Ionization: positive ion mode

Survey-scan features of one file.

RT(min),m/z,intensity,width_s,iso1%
0.70,146.166,2.9e2,5,12
0.72,110.002,8.0e2,4,-
0.72,223.988,6.9e2,4,-
0.72,200.972,4.9e2,4,-
0.72,198.940,4.8e2,4,21
0.72,640.870,4.4e2,4,-
0.72,182.964,4.2e2,4,-
0.72,638.870,3.7e2,4,-
0.72,111.012,3.5e2,5,-
0.72,112.009,3.4e2,4,-
0.72,639.870,3.0e2,4,-
0.72,225.989,3.0e2,4,20
0.72,382.923,2.9e2,4,-
0.72,224.992,2.6e2,3,-
0.72,426.896,2.4e2,4,-
0.72,384.922,2.3e2,3,-
0.72,114.991,2.3e2,4,-
0.72,312.918,2.2e2,4,-
0.72,654.847,2.1e2,4,67
0.72,128.021,2.1e2,5,-
0.72,125.989,2.1e2,4,-
0.72,151.038,2.0e2,5,-
0.72,202.973,2.0e2,4,-
0.72,201.976,1.8e2,4,-
0.72,540.872,1.8e2,3,-
0.73,398.900,2.0e2,3,-
0.73,268.949,1.9e2,4,-
0.73,383.928,1.7e2,3,-
0.74,114.103,3.6e2,3,-
0.75,131.129,3.9e2,6,-
0.79,290.844,3.0e3,3,5
0.79,206.882,1.8e3,3,-
0.79,122.924,1.1e3,4,-
0.79,716.597,8.5e2,2,-
0.79,632.638,8.1e2,3,-
0.79,464.721,6.0e2,2,-
0.79,800.553,5.7e2,2,-
0.79,548.682,5.3e2,3,-
0.79,884.509,4.2e2,2,-
0.79,808.515,3.0e2,3,-
0.79,1052.426,2.6e2,2,-
0.79,1138.387,2.4e2,2,-
0.79,724.555,2.4e2,2,-
0.79,124.925,2.3e2,4,-
0.79,878.549,2.2e2,3,-
0.79,1060.392,2.0e2,2,-
0.79,972.464,1.7e2,2,-
0.80,542.720,1.3e3,3,-
0.80,458.763,9.4e2,3,-
0.80,544.720,7.0e2,3,-
0.80,208.887,6.4e2,4,-
0.80,460.762,4.6e2,3,-
0.80,374.806,2.1e2,3,-
0.80,546.720,1.7e2,3,-
0.80,208.975,5.3e2,3,-
0.80,532.696,5.3e2,3,-
0.80,448.740,2.6e2,4,-
0.80,418.947,2.0e2,2,-
0.80,790.541,1.8e2,2,-
0.81,251.030,1.0e3,2,-
0.81,181.962,7.1e2,2,-
0.81,112.897,4.7e2,2,-
0.81,114.895,2.6e2,2,-
0.82,222.987,1.7e3,2,-
0.82,175.117,8.7e2,3,-
0.82,213.075,5.3e2,2,-
0.83,185.033,1.5e3,2,-
0.83,323.938,3.6e2,2,-
0.84,130.045,6.8e2,3,-
0.84,174.897,1.8e2,5,-
0.85,104.102,6.6e2,5,-
0.85,147.076,4.8e2,4,-
0.86,148.061,4.0e2,3,-
0.87,219.027,3.8e2,4,9
0.89,455.108,4.7e2,3,-
0.91,516.999,2.5e2,7,-
0.91,859.102,1.8e2,6,-
0.92,458.180,5.4e2,2,-
0.92,1407.391,2.1e2,2,-
0.92,117.074,1.7e2,2,-
0.93,382.078,7.9e2,5,-
0.93,723.178,7.3e2,3,-
0.93,383.077,5.8e2,4,-
0.93,325.110,4.6e2,2,17
0.93,1065.283,4.1e2,2,44
0.93,490.171,4.1e2,2,-
0.93,127.040,2.8e2,3,-
0.93,261.037,2.4e2,3,-
0.93,279.046,2.4e2,3,-
0.93,343.122,2.3e2,2,-
0.93,448.160,2.0e2,2,-
0.93,145.052,1.9e2,3,-
0.93,360.145,1.9e2,3,-
0.93,586.194,1.9e2,2,-
0.93,163.062,1.6e2,3,-
0.94,543.121,5.8e2,3,-
0.94,664.100,2.9e2,3,-
0.94,783.193,2.8e2,3,-
0.94,482.098,2.1e2,2,-
0.94,196.048,1.9e2,2,-
0.94,837.109,1.7e2,3,41
0.96,263.016,3.5e2,8,-
1.30,118.087,2.1e2,3,9
1.31,130.085,2.8e2,3,-
1.42,150.059,1.6e2,5,13
1.45,310.087,3.8e2,8,16
1.45,308.072,2.1e3,6,-
1.45,615.162,2.1e2,6,27
1.45,308.516,1.8e2,5,-
1.46,309.093,7.4e2,8,-
1.46,179.049,4.3e2,8,10
1.47,233.060,1.8e2,8,-
1.50,482.098,1.7e2,6,-
1.83,332.129,8.1e2,3,-
1.88,307.077,3.6e2,4,24
1.88,182.082,2.3e2,4,-
1.97,132.102,3.0e2,3,11
2.00,121.065,2.8e2,3,-
2.06,132.101,3.5e2,4,11
2.30,538.116,6.4e2,3,28
2.39,226.069,4.9e2,3,-
2.42,210.077,3.2e2,3,-
2.53,310.075,2.7e2,3,-
2.54,461.956,1.6e2,3,-
2.56,166.083,6.5e2,2,-
2.56,120.079,4.6e2,3,-
2.64,384.110,2.0e2,3,-
2.64,369.995,1.7e2,3,-
2.67,178.090,3.1e2,3,10
2.67,161.063,2.2e2,3,-
2.73,125.024,1.9e2,4,-
3.00,158.963,1.8e2,61,-
3.04,536.116,1.8e3,3,25
3.04,763.138,1.6e3,3,30
3.04,616.072,6.4e2,3,30
3.04,343.105,4.1e2,3,-
3.04,1037.110,2.7e2,2,-
3.04,344.099,2.7e2,4,14
3.04,182.050,2.0e2,4,-
3.05,342.095,1.8e3,3,-
3.05,180.048,1.5e3,3,-
3.05,324.088,9.0e2,4,21
3.05,374.070,7.2e2,3,19
3.05,132.047,6.7e2,4,10
3.05,162.039,6.1e2,3,15
3.05,957.151,2.8e2,3,-
3.05,114.038,2.8e2,4,8
3.05,843.093,2.4e2,3,-
3.06,181.058,2.0e2,4,-
3.07,475.972,3.0e2,6,-
3.08,395.010,3.2e2,6,31
3.09,446.011,2.6e2,7,18
3.15,250.148,2.0e2,2,-
3.22,205.098,2.2e2,4,21
3.23,188.069,4.4e2,2,-
3.33,502.978,2.3e2,4,29
3.33,208.063,2.2e2,3,-
3.34,414.151,1.6e3,3,-
3.34,252.105,1.2e3,3,-
3.34,369.106,8.1e2,3,24
3.34,862.199,5.6e2,2,34
3.34,415.160,3.8e2,3,-
3.34,130.065,3.5e2,4,16
3.34,817.150,2.4e2,3,-
3.34,253.112,2.4e2,3,-
3.34,498.156,2.2e2,2,-
3.34,381.137,1.9e2,3,20
3.34,422.016,1.8e2,4,37
3.34,548.024,1.7e2,4,27
3.35,202.125,4.6e2,3,19
3.42,207.063,2.7e2,3,-
3.48,249.087,1.7e2,3,-
3.61,277.165,1.8e2,3,20
3.73,741.205,9.9e2,3,37
3.73,194.067,3.5e2,3,12
3.73,595.153,2.7e2,3,33
3.73,773.197,2.7e2,3,37
3.73,356.117,2.6e2,3,-
3.73,409.025,2.0e2,3,-
3.73,433.106,1.6e2,3,-
3.73,489.989,1.6e2,3,23
3.75,364.117,2.3e2,4,-
3.81,225.074,8.8e2,3,-
3.82,635.138,2.9e2,3,-
3.82,208.073,2.9e2,4,-
3.82,440.032,2.9e2,3,-
3.82,386.115,2.7e2,4,-
3.82,664.094,2.5e2,2,-
3.82,441.038,2.5e2,3,-
3.82,404.149,2.3e2,2,-
3.82,795.210,2.2e2,3,-
3.82,665.098,2.1e2,2,-
3.82,790.253,2.0e2,3,32
3.82,607.127,1.8e2,2,53
3.82,387.119,1.7e2,3,-
3.86,399.114,7.5e2,2,23
3.86,237.068,5.8e2,2,21
3.86,160.076,3.7e2,3,15
3.86,532.988,1.8e2,3,24
3.97,757.199,2.0e3,3,38
3.97,404.151,2.2e2,3,-
3.97,225.076,2.1e2,4,15
3.97,207.065,3.5e2,4,17
4.01,207.138,2.4e2,3,-
4.15,1343.311,3.7e2,3,66
4.24,595.154,7.7e2,4,44
4.25,433.106,1.7e2,4,-
4.34,236.181,6.1e2,4,-
4.34,235.554,2.0e2,3,-
4.44,399.115,3.8e2,3,25
4.44,237.069,3.5e2,4,-
4.45,160.077,3.4e2,4,14
4.46,799.321,2.4e2,3,46
4.55,207.138,2.3e2,3,-
4.59,579.156,1.7e3,3,28
4.59,433.104,8.2e2,3,24
4.79,441.129,3.7e2,3,26
4.79,436.175,3.3e2,4,24
4.79,472.057,1.6e2,3,-
4.87,1075.133,9.5e2,3,52
4.87,340.073,7.7e2,5,-
4.87,735.065,6.8e2,4,37
4.87,1045.172,4.6e2,4,55
4.87,698.175,4.6e2,3,34
4.87,207.414,4.0e2,3,-
4.87,1074.123,3.4e2,4,-
4.87,705.109,2.8e2,5,34
4.87,703.126,2.3e2,4,40
4.87,512.195,1.9e2,4,32
4.87,1385.249,1.6e2,2,62
4.88,207.051,1.7e3,2,-
4.88,647.108,1.5e3,4,34
4.88,208.072,6.1e2,4,-
4.88,1415.206,5.2e2,3,69
4.88,341.081,4.6e2,4,21
4.88,323.072,3.5e2,3,19
4.88,358.110,3.3e2,3,-
4.88,225.077,3.2e2,5,-
4.88,207.481,3.0e2,3,-
4.88,175.039,2.8e2,4,-
4.88,325.054,2.4e2,4,21
4.88,679.130,1.8e2,3,65
4.88,517.124,1.6e2,4,-
4.96,207.059,1.2e3,4,-
4.96,358.109,4.6e2,3,22
4.96,735.066,4.2e2,3,-
4.96,435.017,3.1e2,4,-
4.96,734.060,2.3e2,4,-
4.96,705.109,2.3e2,3,34
4.96,436.026,1.6e2,9,-
4.96,395.000,2.3e2,3,24
4.96,436.020,1.7e2,9,29
5.18,384.143,2.6e2,4,-
5.19,222.097,4.6e2,4,14
5.19,437.056,2.3e2,4,24
5.42,575.162,1.2e3,4,35
5.43,592.164,1.7e2,4,44
5.73,369.113,3.2e2,5,-
5.76,809.301,2.5e2,5,47
5.89,451.069,5.7e2,7,32
5.89,218.104,2.2e2,6,-
5.89,236.108,1.6e3,4,-
5.89,398.158,1.4e3,5,24
5.89,875.257,6.0e2,5,43
5.89,532.032,3.8e2,6,28
5.89,237.116,3.2e2,6,-
5.89,238.111,2.3e2,6,16
5.91,138.128,3.9e2,5,-
5.91,452.071,1.7e2,6,47
5.91,202.127,1.6e2,8,19
5.92,422.119,2.1e2,6,-
6.16,543.195,1.7e2,7,-
7.69,158.962,2.9e2,373,-
8.96,388.178,6.2e2,15,23
8.96,418.215,3.4e2,27,-
8.96,474.240,2.0e2,11,29
8.96,121.066,1.6e2,13,13
8.96,387.169,1.9e3,18,33
8.96,404.201,4.8e2,8,27
8.96,790.361,3.2e2,4,57
8.96,105.071,2.4e2,12,14
8.98,267.122,1.7e2,14,16
12.20,484.374,1.6e2,30,-
14.66,452.408,1.6e2,28,-
14.71,454.426,1.6e2,7,-
14.85,270.278,1.6e2,9,-
14.89,454.427,1.6e2,3,-
14.90,282.275,8.5e2,10,23
14.98,506.461,2.2e2,17,-
14.99,518.457,1.6e2,18,-
15.02,452.406,1.7e2,3,-
15.02,490.433,1.6e2,33,-
15.03,468.443,2.1e2,21,-
15.03,454.427,1.6e2,8,-
15.04,482.451,2.2e2,3,-
15.09,621.257,2.0e2,7,45
15.09,452.412,1.7e2,32,-
15.12,141.985,1.6e2,18,-
15.16,454.427,1.8e2,32,-
15.16,440.382,1.8e2,3,-
15.19,570.465,1.6e2,6,-
15.20,470.457,1.6e2,5,-
15.20,111.523,2.0e2,53,-
15.22,492.445,2.6e2,102,-
15.24,139.990,3.2e2,54,-
15.24,466.428,2.3e2,99,-
15.26,112.016,5.3e2,63,-
15.26,478.432,2.0e2,49,-
15.26,490.430,1.6e2,31,-
15.27,100.509,3.1e2,48,-
15.27,143.963,1.7e2,65,-
15.27,498.488,1.7e2,6,-
15.31,111.017,9.4e2,134,-
15.31,184.987,2.9e2,80,-
15.31,468.439,2.5e2,17,-
15.31,373.098,2.2e2,7,30
15.31,554.164,4.4e2,5,54
15.31,372.098,3.5e2,5,-
15.31,519.131,2.0e2,6,52
15.31,182.967,1.7e2,50,-
15.32,371.096,8.1e2,6,-
15.32,568.180,2.9e2,6,-
15.33,506.461,2.9e2,95,-
15.34,480.445,2.7e2,72,-
15.34,528.419,1.6e2,34,-
15.35,580.562,1.7e2,18,55
15.37,478.429,1.9e2,47,-
15.37,482.456,3.3e2,51,-
15.39,537.508,1.6e2,17,-
15.40,580.569,1.8e2,5,-
15.40,507.463,1.6e2,31,-
15.41,504.445,2.1e2,77,-
15.42,518.459,2.3e2,122,-
15.43,452.405,1.7e2,16,-
15.44,452.410,1.7e2,26,-
15.45,508.476,3.7e2,83,-
15.46,588.535,1.7e2,24,-
15.48,530.463,1.6e2,7,-
15.49,496.473,3.6e2,94,-
15.50,494.461,3.5e2,93,-
15.50,572.502,1.9e2,20,-
15.51,604.567,1.8e2,28,-
15.52,537.506,1.7e2,5,-
15.52,470.461,1.7e2,75,-
15.52,608.594,1.6e2,19,-
15.53,510.490,3.9e2,84,-
15.53,484.477,2.0e2,52,-
15.53,556.466,1.6e2,3,-
15.53,495.462,1.6e2,78,-
15.56,530.457,1.6e2,5,-
15.56,542.450,1.6e2,4,-
15.57,468.442,2.2e2,30,-
15.57,544.475,1.8e2,52,-
15.57,568.559,1.8e2,6,-
15.60,539.522,1.7e2,20,-
15.60,616.558,1.6e2,5,-
15.63,520.476,3.4e2,96,-
15.63,556.459,1.6e2,16,-
15.64,572.485,2.6e2,6,-
15.65,523.494,2.0e2,36,-
15.65,452.405,1.6e2,41,-
15.67,546.489,3.0e2,135,-
15.69,568.567,1.9e2,7,-
15.69,636.625,1.6e2,11,-
15.70,563.522,1.9e2,24,-
15.70,524.506,4.2e2,67,46
15.71,509.477,1.8e2,59,-
15.71,556.468,1.7e2,4,-
15.72,560.504,2.9e2,140,55
15.73,598.526,1.7e2,10,-
15.74,526.521,2.6e2,75,-
15.75,539.525,2.1e2,30,-
15.75,440.351,1.7e2,9,-
15.75,634.609,1.7e2,28,-
15.76,550.519,4.5e2,152,-
15.76,536.506,4.5e2,83,-
15.76,532.474,2.9e2,87,-
15.77,522.491,4.2e2,77,-
15.78,530.452,1.8e2,4,-
15.78,440.355,1.8e2,6,-
15.79,539.522,2.0e2,17,-
15.79,558.491,1.9e2,33,-
15.79,628.564,1.6e2,13,-
15.80,534.491,3.7e2,102,55
15.80,523.492,2.1e2,23,-
15.80,549.506,2.1e2,56,-
15.80,568.567,1.9e2,7,-
15.80,530.459,1.6e2,27,-
15.81,395.214,2.3e2,7,31
15.81,632.589,1.8e2,7,-
15.81,648.623,1.7e2,42,-
15.81,406.925,1.6e2,6,-
15.82,548.504,3.9e2,155,-
15.82,562.519,3.9e2,148,55
15.82,574.519,3.1e2,65,-
15.82,512.505,2.5e2,57,-
15.82,565.538,2.4e2,49,-
15.82,408.921,2.3e2,6,25
15.82,525.507,1.8e2,25,-
15.82,582.580,1.7e2,9,-
